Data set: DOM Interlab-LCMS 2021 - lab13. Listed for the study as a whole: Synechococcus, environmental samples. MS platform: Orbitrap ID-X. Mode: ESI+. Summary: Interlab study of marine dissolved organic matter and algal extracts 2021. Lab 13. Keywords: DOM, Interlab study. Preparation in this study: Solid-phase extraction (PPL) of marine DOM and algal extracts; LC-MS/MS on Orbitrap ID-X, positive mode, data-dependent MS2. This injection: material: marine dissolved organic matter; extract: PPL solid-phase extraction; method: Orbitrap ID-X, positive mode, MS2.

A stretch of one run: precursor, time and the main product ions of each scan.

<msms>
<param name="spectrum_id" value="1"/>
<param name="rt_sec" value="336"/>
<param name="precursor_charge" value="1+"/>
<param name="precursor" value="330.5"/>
<mz>330.5 330.5 169.3 295.4 86.2 109.2 330.6 267.4 313.4 249.4</mz>
<intensity>10000 3960 1924 1462 1354 1229 1093 1043 961 863</intensity>
</msms>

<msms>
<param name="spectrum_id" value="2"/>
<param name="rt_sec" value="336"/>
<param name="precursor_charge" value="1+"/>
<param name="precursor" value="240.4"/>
<mz>84.2 85.2 163.2 173.5 181.3 205.3 135.2 223.3 224.3 107.2</mz>
<intensity>10000 5576 1814 1681 1589 1384 1262 1257 1016 979</intensity>
</msms>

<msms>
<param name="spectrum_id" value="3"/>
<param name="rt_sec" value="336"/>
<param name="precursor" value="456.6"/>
<mz>421.6 439.6 421.5 403.5 375.5 456.6 456.8 439.6 393.5 375.5</mz>
<intensity>10000 6348 5557 5552 5293 5200 4314 3213 2969 2688</intensity>
</msms>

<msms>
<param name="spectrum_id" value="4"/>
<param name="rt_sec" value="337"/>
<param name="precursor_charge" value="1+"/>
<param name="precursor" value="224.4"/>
<mz>169.3 168.3 126.2 86.1 169.3 127.2 58.1 87.1 165.3 85.0</mz>
<intensity>10000 8208 2524 2520 2275 1951 863 812 690 520</intensity>
</msms>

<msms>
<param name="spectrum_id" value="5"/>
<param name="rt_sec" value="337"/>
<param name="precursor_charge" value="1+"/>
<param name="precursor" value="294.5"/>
<mz>294.5 294.5 262.4 202.3 294.4 234.4 262.4 174.3 230.3 208.3</mz>
<intensity>10000 8320 3323 3083 2056 1844 1182 1025 1013 917</intensity>
</msms>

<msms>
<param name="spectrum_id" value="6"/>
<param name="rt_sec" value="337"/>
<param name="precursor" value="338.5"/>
<mz>338.5 338.6 338.5 338.5 307.4 246.4 320.5 279.4 306.4 321.5</mz>
<intensity>10000 9854 4529 3032 2644 2434 1847 1617 1531 1486</intensity>
</msms>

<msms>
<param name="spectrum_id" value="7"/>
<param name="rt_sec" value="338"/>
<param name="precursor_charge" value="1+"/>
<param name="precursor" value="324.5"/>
<mz>324.5 324.5 292.4 250.4 324.6 324.4 306.4 274.4 306.5 292.4</mz>
<intensity>10000 1486 886 413 157 142 130 126 125 115</intensity>
</msms>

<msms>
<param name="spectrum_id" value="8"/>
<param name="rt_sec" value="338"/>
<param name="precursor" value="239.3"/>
<mz>239.3 161.2 179.3 207.3 221.3 180.3 193.3 133.2 239.4 189.3</mz>
<intensity>10000 4236 1356 1185 1170 1104 983 901 733 613</intensity>
</msms>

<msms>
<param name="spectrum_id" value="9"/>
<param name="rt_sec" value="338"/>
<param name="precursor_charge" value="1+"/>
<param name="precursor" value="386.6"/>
<mz>117.2 103.1 351.5 161.2 351.5 369.5 333.5 386.6 323.4 369.5</mz>
<intensity>10000 3826 1388 1201 1020 970 871 842 811 737</intensity>
</msms>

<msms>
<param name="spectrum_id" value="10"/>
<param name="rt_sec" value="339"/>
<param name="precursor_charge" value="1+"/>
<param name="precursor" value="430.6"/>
<mz>395.5 377.5 430.7 349.5 413.6 367.5 377.5 395.6 363.5 335.4</mz>
<intensity>10000 5513 4688 4275 3950 3438 2800 2712 2664 2644</intensity>
</msms>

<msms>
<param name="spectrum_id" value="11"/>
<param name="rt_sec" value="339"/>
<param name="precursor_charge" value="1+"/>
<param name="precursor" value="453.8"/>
<mz>453.8 435.8 322.6 209.4 114.2 436.8 228.4 226.4 340.6 323.6</mz>
<intensity>10000 5068 2294 1544 1055 983 529 523 448 341</intensity>
</msms>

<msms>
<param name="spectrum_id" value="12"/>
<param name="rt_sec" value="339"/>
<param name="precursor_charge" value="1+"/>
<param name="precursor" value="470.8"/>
<mz>453.8 435.8 454.8 322.6 436.8 209.4 114.2</mz>
<intensity>10000 3943 3042 1606 1120 704 429</intensity>
</msms>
